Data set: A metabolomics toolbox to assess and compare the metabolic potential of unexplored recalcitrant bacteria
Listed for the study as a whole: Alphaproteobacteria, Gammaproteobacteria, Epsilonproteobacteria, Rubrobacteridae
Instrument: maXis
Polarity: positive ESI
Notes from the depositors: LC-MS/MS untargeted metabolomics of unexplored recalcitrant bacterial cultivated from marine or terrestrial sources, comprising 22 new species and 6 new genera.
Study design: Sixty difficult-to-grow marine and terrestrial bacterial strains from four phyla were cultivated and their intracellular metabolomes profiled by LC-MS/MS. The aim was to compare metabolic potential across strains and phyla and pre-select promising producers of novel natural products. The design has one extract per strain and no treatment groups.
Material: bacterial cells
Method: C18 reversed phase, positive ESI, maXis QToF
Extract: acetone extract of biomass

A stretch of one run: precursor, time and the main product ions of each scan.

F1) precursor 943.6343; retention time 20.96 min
[943.634,999], [661.377,11].

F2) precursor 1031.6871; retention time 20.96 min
[1031.687,999], [1029.686,18], [749.431,16], [860.579,10], [859.574,9], [821.451,7].

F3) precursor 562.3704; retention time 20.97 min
[562.371,999], [429.333,46], [527.341,14], [560.351,11], [560.857,10].

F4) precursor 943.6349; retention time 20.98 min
[943.634,999], [661.378,10].

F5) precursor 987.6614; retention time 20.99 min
[987.660,999], [985.658,10], [705.404,10].

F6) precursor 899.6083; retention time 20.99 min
[899.608,999].

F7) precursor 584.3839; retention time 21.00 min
[584.383,999], [582.403,20], [242.927,11], [133.087,9], [166.091,9].

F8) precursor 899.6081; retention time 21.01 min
[899.608,999], [226.953,6], [617.349,5].

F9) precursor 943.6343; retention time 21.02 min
[943.634,999].

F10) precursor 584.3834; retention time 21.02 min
[584.384,999], [583.379,19], [582.908,16], [583.887,12].

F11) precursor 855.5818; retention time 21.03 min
[855.582,999], [824.557,44], [825.059,35], [226.952,11], [825.556,10], [791.484,8], [90.976,7].

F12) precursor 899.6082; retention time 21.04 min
[899.608,999].

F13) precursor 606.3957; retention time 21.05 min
[606.396,999], [265.964,15], [133.086,11], [226.953,10], [89.060,10].

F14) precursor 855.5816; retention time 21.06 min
[855.582,999], [824.555,49], [825.059,35], [825.562,18], [90.977,14], [791.482,10].

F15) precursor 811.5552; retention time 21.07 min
[811.555,999], [309.281,10].

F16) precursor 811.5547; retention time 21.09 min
[811.555,999], [747.527,19], [226.952,17].

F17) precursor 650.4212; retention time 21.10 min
[650.423,999], [311.295,10], [89.060,9], [648.915,9], [648.411,8].

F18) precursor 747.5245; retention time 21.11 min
[747.524,999], [729.577,20], [195.004,13], [70.065,12], [730.583,10], [745.508,9], [115.087,9], [405.348,7], [423.360,5].

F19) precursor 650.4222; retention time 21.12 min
[650.424,999], [648.410,19], [89.060,10].

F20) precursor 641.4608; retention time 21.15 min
[641.462,999], [639.411,32], [564.854,24], [577.366,21], [577.866,19].

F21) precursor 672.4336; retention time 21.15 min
[672.436,999], [670.419,18], [265.964,13], [669.923,13], [129.988,12], [226.952,11].

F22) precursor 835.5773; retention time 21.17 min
[835.578,999], [833.558,15], [551.305,8], [226.952,7], [700.456,7].

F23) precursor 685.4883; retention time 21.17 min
[685.487,999], [650.424,64], [650.927,35], [621.392,32], [621.894,17], [651.427,14], [609.381,13], [683.436,13].

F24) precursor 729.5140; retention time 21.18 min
[729.513,999], [694.449,144], [694.950,74], [695.452,44], [727.597,41], [695.956,13], [137.069,11], [665.920,8].

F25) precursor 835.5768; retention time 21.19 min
[835.577,999], [833.555,10], [551.305,8], [226.953,6].

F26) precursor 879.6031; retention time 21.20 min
[879.603,999], [877.585,12], [595.331,10].

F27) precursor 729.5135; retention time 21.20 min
[729.513,999], [694.449,122], [694.949,79], [695.450,47], [727.597,45], [695.953,17], [137.069,10], [419.225,8], [226.952,7].

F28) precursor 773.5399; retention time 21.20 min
[773.540,999], [195.004,39], [226.952,19], [738.474,13], [362.927,8], [90.977,8], [738.977,8], [739.476,5], [771.517,5].

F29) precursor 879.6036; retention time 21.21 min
[879.603,999], [595.331,10], [877.584,9].

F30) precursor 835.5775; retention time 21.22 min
[835.577,999], [833.543,25], [551.305,10], [226.953,10], [700.457,7], [90.976,6].

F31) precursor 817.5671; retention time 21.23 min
[817.565,999], [749.577,9], [507.279,8], [750.578,6], [226.952,5].

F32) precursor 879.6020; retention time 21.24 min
[879.604,999], [877.569,16], [595.330,14].

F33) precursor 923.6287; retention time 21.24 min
[923.629,999], [639.358,12], [921.606,12].

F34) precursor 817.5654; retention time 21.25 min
[817.566,999], [749.579,8], [579.298,6], [507.277,6].

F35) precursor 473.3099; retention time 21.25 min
[473.310,999], [311.296,7].

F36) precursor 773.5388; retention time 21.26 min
[773.540,999], [738.477,137], [738.977,108], [195.003,79], [739.478,46], [226.953,30], [90.976,22], [771.517,21], [739.982,20], [362.929,15].

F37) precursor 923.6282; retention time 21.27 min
[923.630,999], [921.604,14], [639.357,13].

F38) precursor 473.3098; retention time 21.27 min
[473.309,999], [311.294,6].

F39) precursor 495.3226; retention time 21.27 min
[495.322,999], [226.952,13], [311.296,9].

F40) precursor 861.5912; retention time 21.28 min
[861.593,999], [551.303,11], [198.976,7], [623.326,6], [791.483,5].

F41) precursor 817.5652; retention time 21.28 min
[817.566,999], [749.578,29], [815.561,14], [750.579,13].

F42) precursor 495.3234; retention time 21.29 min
[495.323,999], [226.953,14], [311.296,10].

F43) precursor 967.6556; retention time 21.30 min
[967.656,999], [965.638,24], [683.385,19], [684.387,9].

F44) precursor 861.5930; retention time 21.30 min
[861.592,999], [551.305,11], [793.495,7], [623.327,6].

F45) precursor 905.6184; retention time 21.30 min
[905.618,999], [90.977,19], [595.331,16], [226.953,12], [430.913,9], [667.352,8], [596.335,7], [362.928,6].

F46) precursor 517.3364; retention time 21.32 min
[517.336,999], [514.991,26], [515.325,17], [311.296,13], [515.661,9], [312.300,6].

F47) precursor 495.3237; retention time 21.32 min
[495.323,999], [226.953,11], [311.296,10].

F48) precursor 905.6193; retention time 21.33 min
[905.619,999], [226.951,14], [595.333,11], [90.977,10], [430.915,10], [362.929,8], [903.603,6].

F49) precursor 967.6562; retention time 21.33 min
[967.655,999], [965.621,82], [683.384,13].

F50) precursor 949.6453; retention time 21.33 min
[949.645,999], [639.355,14], [640.358,9], [947.632,9].

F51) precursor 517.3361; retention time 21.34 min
[517.336,999], [514.990,27], [311.296,19], [515.325,17], [515.660,7], [486.317,6].

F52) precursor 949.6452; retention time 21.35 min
[949.646,999], [639.360,17], [947.633,11], [676.458,9], [640.357,6].

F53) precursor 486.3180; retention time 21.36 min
[486.317,999], [485.306,15].

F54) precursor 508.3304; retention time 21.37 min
[508.332,999], [311.295,10], [337.312,9].

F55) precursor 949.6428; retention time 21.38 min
[949.645,999], [947.645,11], [639.357,11].

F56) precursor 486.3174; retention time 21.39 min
[486.317,999].

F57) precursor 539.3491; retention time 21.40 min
[539.349,999], [311.296,23], [508.332,17], [265.964,9], [312.299,7], [514.989,7], [200.952,5].

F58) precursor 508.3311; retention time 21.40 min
[508.331,999], [337.312,8].

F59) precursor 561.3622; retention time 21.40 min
[561.362,999], [530.343,23], [311.295,22], [558.861,7], [312.299,7], [530.842,7].

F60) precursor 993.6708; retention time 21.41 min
[993.671,999], [683.385,17].
